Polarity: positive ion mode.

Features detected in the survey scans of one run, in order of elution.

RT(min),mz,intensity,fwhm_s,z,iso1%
16.06,725.691,1.0e1,4,-,-
16.06,497.484,8.1e0,6,-,-
16.07,579.580,3.6e1,17,-,-
16.07,674.674,3.3e1,4,-,-
16.07,549.528,2.4e1,4,-,-
16.07,575.548,2.1e1,6,-,-
16.07,699.638,1.6e1,4,-,-
16.07,597.622,1.6e1,3,-,-
16.07,505.472,7.3e0,5,-,-
16.07,236.174,7.1e0,5,-,-
16.08,610.644,3.9e1,8,1,41
16.08,567.578,3.2e1,6,-,-
16.08,679.700,2.6e1,7,-,-
16.08,532.495,1.7e1,9,-,-
16.08,157.086,1.7e1,4,-,-
16.08,760.761,1.4e1,4,-,-
16.08,560.526,3.0e1,12,-,-
16.08,702.712,2.4e1,6,-,-
16.08,927.248,2.4e1,5,-,-
16.09,650.657,3.4e1,7,-,-
16.09,593.598,3.3e1,9,-,-
16.09,111.523,3.0e1,10,-,-
16.09,623.637,2.4e1,8,-,-
16.09,700.680,2.2e1,6,-,-
16.09,384.358,1.2e1,4,-,-
16.10,540.559,4.4e1,15,-,-
16.10,538.549,4.3e1,5,-,-
16.10,588.564,3.7e1,8,-,-
16.10,581.581,3.5e1,4,-,-
16.10,642.613,3.2e1,9,-,-
16.10,653.676,2.4e1,5,-,-
16.10,458.476,9.1e0,4,-,-
16.11,596.618,4.3e1,14,-,-
16.11,602.579,4.2e1,14,-,-
16.11,224.001,3.0e1,8,-,-
16.11,698.673,1.8e1,5,-,-
16.11,629.588,1.7e1,4,-,-
16.11,587.539,1.7e1,3,-,-
16.12,524.533,3.7e1,5,-,-
16.12,141.965,3.7e1,12,-,-
16.12,600.563,3.3e1,5,-,-
16.12,633.626,2.7e1,4,-,-
16.12,656.626,2.0e1,5,-,-
16.12,114.020,6.5e0,3,-,-
16.13,600.554,2.5e1,4,-,-
16.13,110.025,1.9e1,13,-,-
16.13,681.714,1.1e1,4,-,-
16.13,562.551,3.5e1,4,-,-
16.13,598.637,2.9e1,4,-,-
16.13,603.576,2.6e1,4,-,-
16.13,406.346,2.4e1,4,-,-
16.13,537.543,1.9e1,5,-,-
16.13,136.027,1.7e1,6,-,-
16.13,535.512,1.5e1,4,-,-
16.13,705.728,1.0e1,5,-,-
16.14,182.977,3.7e1,4,-,-
16.14,744.748,1.3e1,3,-,-
16.15,182.969,3.8e1,6,-,-
16.15,243.892,3.7e1,7,-,-
16.15,563.536,2.6e1,3,-,-
16.15,508.493,2.3e1,3,-,-
16.15,626.571,2.0e1,4,-,-
16.15,734.770,1.4e1,5,-,-
16.15,251.198,5.1e0,5,-,-
16.16,538.543,4.2e1,13,-,-
16.16,523.517,2.1e1,6,-,-
16.16,694.726,2.1e1,4,-,-
16.16,556.576,1.7e1,5,-,-
16.17,524.522,3.3e1,4,-,-
16.17,569.592,2.6e1,7,-,-
16.17,688.678,2.5e1,2,-,-
16.17,740.722,1.1e1,3,-,-
16.18,182.198,2.8e1,18,-,-
16.18,525.525,2.0e1,3,-,-
16.18,699.640,1.8e1,4,-,-
16.18,675.697,1.2e1,4,-,-
16.18,149.029,1.1e1,5,-,-
16.19,646.642,3.9e1,8,-,-
16.19,510.503,3.6e1,6,-,-
16.19,406.339,2.8e1,10,-,-
16.19,716.693,1.8e1,3,-,-
16.19,504.461,1.1e1,6,-,-
16.19,647.641,2.8e1,3,-,-
16.19,642.600,2.5e1,5,-,-
16.20,650.674,3.6e1,12,-,-
16.20,571.501,1.6e1,4,-,-
16.20,545.493,1.4e1,7,-,-
16.20,484.491,1.2e1,4,-,-
16.20,434.333,1.0e1,3,-,-
16.20,113.972,1.0e1,4,-,-
16.21,630.608,3.5e1,5,-,-
16.21,546.507,2.3e1,4,-,-
16.21,186.988,2.2e1,5,-,-
16.21,586.527,1.8e1,6,-,-
16.21,491.438,7.1e0,5,-,-
16.22,582.614,3.7e1,4,-,-
16.22,711.648,9.1e0,4,-,-
16.23,638.667,3.5e1,5,-,-
16.23,645.619,2.1e1,3,-,-
16.23,718.732,1.5e1,3,-,-
16.23,136.022,1.3e1,5,-,-
16.24,593.597,3.8e1,7,-,-
16.24,660.657,3.1e1,3,-,-
16.24,102.134,3.0e1,8,-,-
16.24,512.520,3.0e1,4,-,-
16.24,589.560,2.6e1,8,-,-
16.24,520.491,2.5e1,5,-,-
16.24,506.487,2.0e1,8,-,-
16.24,136.029,1.9e1,12,-,-
16.24,715.201,1.7e1,9,-,-
16.24,129.990,1.2e1,8,-,-
16.24,651.682,2.5e1,6,-,-
16.24,720.730,2.1e1,6,-,-
16.24,113.019,1.9e1,9,-,-
16.24,544.483,1.3e1,5,-,-
16.24,435.347,7.1e0,4,-,-
16.25,565.563,3.2e1,2,-,-
16.25,539.544,2.8e1,11,-,-
16.25,498.515,2.1e1,12,-,-
16.25,102.092,2.0e1,6,-,-
16.25,494.478,1.7e1,6,-,-
16.25,101.013,7.1e0,8,-,-
16.26,555.588,2.0e1,4,-,-
16.26,489.403,1.0e1,5,-,-
16.26,286.908,9.1e0,5,-,-
16.26,727.706,8.1e0,4,-,-
16.27,616.578,4.3e1,5,-,-
16.27,562.545,4.2e1,7,-,-
16.27,602.567,3.7e1,21,-,-
16.27,512.536,3.5e1,7,-,-
16.27,666.688,2.7e1,4,-,-
16.27,649.667,2.5e1,3,-,-
16.27,585.504,1.8e1,7,-,-
16.27,599.528,1.5e1,5,-,-
16.27,483.484,1.0e1,3,-,-
16.27,102.074,8.1e0,3,-,-
16.28,605.585,3.1e1,6,-,-
16.28,113.969,6.1e0,4,-,-
16.29,628.605,2.7e1,4,-,-
16.29,577.550,2.2e1,5,-,-
16.29,223.992,2.2e1,3,-,-
16.29,535.516,2.0e1,4,-,-
16.29,525.541,1.8e1,6,-,-
16.29,697.669,8.1e0,4,-,-
16.30,146.991,3.4e1,6,-,-
16.30,646.633,3.3e1,4,-,-
16.30,672.662,3.1e1,8,-,-
16.30,569.602,2.4e1,5,-,-
16.30,393.300,1.7e1,4,-,-
16.30,511.503,1.3e1,4,-,-
16.30,100.019,8.1e0,5,-,-
16.30,355.288,7.1e0,4,-,-
16.30,562.540,4.3e1,5,-,-
16.30,662.663,3.9e1,13,-,-
16.30,536.521,3.5e1,8,-,-
16.30,690.695,3.3e1,10,-,-
16.30,680.679,2.6e1,5,-,-
16.30,601.554,2.0e1,3,-,-
16.30,557.594,1.3e1,4,-,-
16.31,630.614,3.3e1,6,-,-
16.32,688.676,3.0e1,5,-,-
16.32,217.114,2.2e1,8,-,-
16.32,141.003,2.2e1,17,-,-
16.32,113.024,1.3e1,4,-,-
16.33,607.609,3.4e1,4,-,-
16.33,496.501,2.0e1,3,-,-
16.33,726.714,1.4e1,4,-,-
16.33,228.199,1.1e1,4,-,-
16.33,124.090,1.0e1,7,-,-
16.34,524.528,3.8e1,10,-,-
16.34,551.548,3.2e1,3,-,-
16.34,141.968,2.9e1,4,-,-
16.34,470.489,1.5e1,4,-,-
16.34,105.959,1.3e1,10,-,-
16.34,762.751,6.1e0,4,-,-
16.35,577.565,3.1e1,8,-,-
16.35,496.483,1.9e1,4,-,-
16.35,229.152,1.5e1,4,-,-
16.35,145.962,1.0e1,4,-,-
16.35,658.636,3.1e1,3,-,-
16.35,674.668,2.6e1,13,-,-
16.35,553.572,2.5e1,8,-,-
16.35,633.627,2.4e1,6,-,-
16.35,549.523,2.3e1,4,-,-
16.35,171.164,1.4e1,8,-,-
16.35,671.647,1.3e1,4,-,-
16.35,365.128,6.1e0,4,-,-
16.36,576.554,4.1e1,8,-,-
16.36,565.548,2.8e1,4,-,-
16.36,243.898,2.7e1,5,-,-
16.36,480.460,1.2e1,6,-,-
16.36,764.717,6.1e0,4,-,-
16.37,602.575,4.2e1,6,-,-
16.37,605.592,3.1e1,3,-,-
16.37,498.514,2.1e1,6,1,39
16.37,542.574,1.7e1,5,-,-
16.37,384.364,1.2e1,5,-,-
16.37,663.484,1.1e1,5,-,-
16.38,593.594,3.2e1,3,-,-
16.38,654.678,2.5e1,5,-,-
16.38,182.198,2.3e1,5,-,-
16.38,539.556,2.2e1,9,-,-
16.38,661.655,2.1e1,9,-,-
16.38,519.483,1.6e1,6,-,-
16.38,509.501,1.5e1,5,-,-
16.38,732.725,1.4e1,6,-,-
16.38,157.088,1.1e1,10,-,-
16.38,436.404,8.1e0,6,-,-
16.39,630.601,3.4e1,6,-,-
16.39,591.581,3.4e1,10,-,-
16.39,617.585,2.6e1,5,-,-
16.39,103.963,2.6e1,9,-,-
16.39,569.608,2.3e1,8,-,-
16.39,572.544,2.2e1,3,-,-
16.39,684.653,2.0e1,8,-,-
16.39,641.594,1.9e1,6,-,-
16.39,545.484,1.6e1,6,-,-
16.39,336.338,1.4e1,2,-,-
16.39,715.214,1.4e1,3,-,-
16.39,494.500,1.2e1,4,-,-
16.39,641.215,9.1e0,4,-,-
16.39,746.574,8.1e0,4,-,-
16.40,648.640,4.2e1,4,-,-
16.40,579.570,3.3e1,9,-,-
16.40,645.626,2.9e1,4,-,-
16.40,680.716,2.5e1,10,-,-
16.40,520.486,2.3e1,3,-,-
16.40,535.519,2.1e1,3,-,-
16.40,598.537,1.6e1,3,-,-
16.40,716.721,1.5e1,6,-,-
16.40,284.924,1.3e1,2,-,-
16.40,257.139,5.1e0,3,-,-
16.41,550.547,4.2e1,10,-,-
16.41,536.531,3.7e1,19,-,-
16.41,184.995,3.3e1,13,-,-
16.41,610.630,3.2e1,2,-,-
16.41,588.553,3.0e1,4,-,-
16.41,649.644,3.0e1,7,-,-
16.41,674.675,2.8e1,3,-,-
16.41,676.681,2.5e1,9,-,-
16.41,533.487,2.1e1,4,-,-
16.41,482.464,2.1e1,7,-,-
16.41,142.994,1.5e1,4,-,-
16.41,638.664,3.5e1,3,-,-
16.42,540.550,3.9e1,5,-,-
16.42,607.602,3.6e1,8,-,-
16.42,495.469,1.0e1,4,-,-
16.42,491.440,9.1e0,5,-,-
16.42,115.978,6.1e0,4,-,-
16.43,621.624,3.6e1,8,-,-
16.43,613.188,2.8e1,6,-,-
16.43,480.466,9.1e0,4,-,-
16.43,733.758,6.1e0,3,-,-
16.44,554.578,3.6e1,3,-,-
16.44,548.543,3.1e1,3,-,-
16.44,453.793,1.6e1,8,-,-
16.45,589.554,2.7e1,4,-,-
16.45,243.890,2.4e1,6,-,-
16.45,712.679,1.4e1,6,-,-
16.45,927.255,1.3e1,3,-,-
16.46,646.632,3.2e1,3,-,-
16.46,562.547,3.1e1,3,-,-
16.46,514.543,1.9e1,8,-,-
16.46,538.543,3.9e1,7,-,-
16.46,273.175,2.7e1,5,-,-
16.46,700.680,2.0e1,7,-,-
16.46,690.708,1.9e1,8,-,-
16.46,683.639,1.0e1,5,-,-
16.46,541.441,8.1e0,3,-,-
16.46,739.722,5.1e0,9,-,-
16.47,567.578,2.3e1,4,-,-
16.47,647.638,2.2e1,4,-,-
16.47,597.606,1.7e1,6,-,-
16.47,145.961,1.2e1,5,-,-
16.48,582.615,4.4e1,6,-,-
16.48,550.541,3.8e1,10,-,-
16.48,630.612,3.4e1,7,-,-
16.48,593.592,3.3e1,6,-,-
16.48,560.535,2.6e1,4,-,-
16.48,672.648,2.3e1,5,-,-
16.48,730.741,1.8e1,4,-,-
16.48,497.497,1.3e1,3,-,-
16.48,142.104,1.2e1,10,-,-
16.49,143.972,2.7e1,4,-,-
16.49,706.711,1.6e1,4,-,-
16.49,928.265,1.0e1,4,-,-
16.49,464.431,8.1e0,6,-,-
16.49,485.366,7.1e0,3,-,-
16.50,634.644,4.1e1,5,-,-
16.50,619.611,2.6e1,6,-,-
16.50,553.562,2.5e1,5,-,-
16.50,525.532,2.4e1,7,-,-
16.50,586.546,2.2e1,4,-,-
16.50,692.710,2.1e1,6,-,-
16.50,624.207,1.3e1,3,-,-
16.50,668.628,1.2e1,4,-,-
16.51,552.566,4.1e1,14,-,-
16.51,182.196,3.0e1,4,-,-
16.51,666.701,2.5e1,5,-,-
16.51,535.500,2.2e1,5,-,-
16.51,482.473,1.7e1,2,-,-
16.51,696.650,1.3e1,4,-,-
16.51,715.201,1.1e1,8,-,-
16.51,927.225,8.1e0,3,-,-
16.51,719.746,8.1e0,4,-,-
16.51,100.013,5.1e0,5,-,-
16.52,112.022,4.1e1,10,-,-
16.52,593.582,3.3e1,12,-,-
16.52,644.614,3.2e1,10,-,-
16.52,591.565,2.6e1,4,-,-
16.52,103.959,2.1e1,4,-,-
16.52,587.520,2.0e1,5,-,-
16.52,677.692,1.6e1,6,-,-
16.52,481.468,9.1e0,6,-,-
16.52,653.694,1.4e1,3,-,-
16.52,715.214,1.1e1,7,-,-
16.53,102.135,4.3e1,5,-,-
16.53,579.580,3.3e1,8,-,-
16.53,652.645,2.9e1,4,-,-
16.53,595.607,2.7e1,10,-,-
16.53,551.545,2.4e1,4,-,-
16.53,597.627,1.7e1,10,-,-
16.53,112.522,8.1e0,13,-,-
16.54,650.664,3.9e1,5,-,-
16.54,602.585,2.7e1,3,-,-
16.54,643.604,1.8e1,7,-,-
16.54,518.479,1.3e1,4,-,-
16.55,562.534,3.2e1,13,-,-
16.56,618.600,3.8e1,6,-,-
16.56,621.638,2.6e1,4,-,-
16.56,665.692,1.9e1,11,-,-
16.56,573.533,1.8e1,4,-,-
16.56,498.498,1.8e1,7,-,-
16.56,586.534,1.7e1,4,-,-
16.56,702.531,7.7e0,6,-,-
16.57,652.674,2.6e1,4,-,-
16.57,704.695,2.1e1,4,-,-
16.57,627.577,1.7e1,2,-,-
16.57,625.653,1.5e1,4,-,-
16.57,170.106,1.3e1,5,-,-
16.57,705.744,1.3e1,2,-,-
16.57,158.971,7.1e0,6,-,-
16.57,676.668,3.6e1,4,-,-
16.57,533.495,1.8e1,3,-,-
16.57,468.467,8.1e0,5,-,-
16.58,576.548,3.5e1,7,-,-
16.58,628.587,1.9e1,4,-,-
16.58,529.459,1.7e1,3,-,-
16.58,157.091,1.4e1,5,-,-
16.58,542.597,7.1e0,5,-,-
16.59,664.677,2.4e1,6,-,-
16.59,559.489,1.9e1,5,-,-
16.59,124.096,1.1e1,5,-,-
16.60,632.611,3.5e1,5,-,-
16.60,674.668,2.9e1,9,-,-
16.60,690.683,2.5e1,4,-,-
16.60,720.753,1.6e1,5,-,-
16.61,102.133,4.3e1,10,-,-
16.61,692.711,2.6e1,4,-,-
16.61,406.346,2.6e1,3,-,-
16.61,548.521,2.5e1,8,-,-
16.61,663.662,1.9e1,5,-,-
16.61,105.960,1.7e1,5,-,-
16.61,611.643,1.7e1,4,-,-
16.61,112.117,7.8e0,5,-,-
16.62,581.588,3.2e1,8,-,-
16.62,605.581,2.5e1,6,-,-
16.63,524.529,3.1e1,14,-,-
16.63,631.600,3.0e1,5,-,-
16.63,522.509,2.9e1,15,-,-
16.63,129.997,1.0e1,5,-,-
16.63,610.631,3.6e1,10,-,-
16.63,648.657,3.6e1,5,-,-
16.63,591.577,3.1e1,16,-,-
16.63,569.589,2.0e1,7,-,-
16.63,731.728,1.7e1,2,-,-
16.63,698.664,1.6e1,2,-,-
16.64,645.637,1.8e1,5,-,-
16.64,677.695,1.7e1,4,-,-
16.65,182.200,2.8e1,10,-,-
16.65,609.617,2.1e1,6,-,-
16.65,532.494,1.9e1,5,-,-
16.65,700.663,1.8e1,4,-,-
16.66,167.043,3.3e1,5,-,-
16.66,643.593,1.9e1,6,-,-
16.66,706.732,1.7e1,5,-,-
16.66,261.148,1.6e1,4,-,-
16.66,422.356,1.2e1,3,-,-
16.67,783.594,3.1e1,3,-,-
16.67,549.520,2.0e1,7,-,-
16.68,582.595,3.6e1,5,-,-
16.68,593.593,3.4e1,8,-,-
16.68,638.663,2.8e1,3,-,-
16.68,714.683,1.3e1,3,-,-
16.68,487.387,1.2e1,6,-,-
16.68,265.977,9.1e0,5,-,-
16.69,588.555,2.7e1,9,-,-
16.69,645.616,1.9e1,4,-,-
16.69,623.639,1.7e1,4,-,-
16.69,100.077,5.0e0,5,-,-
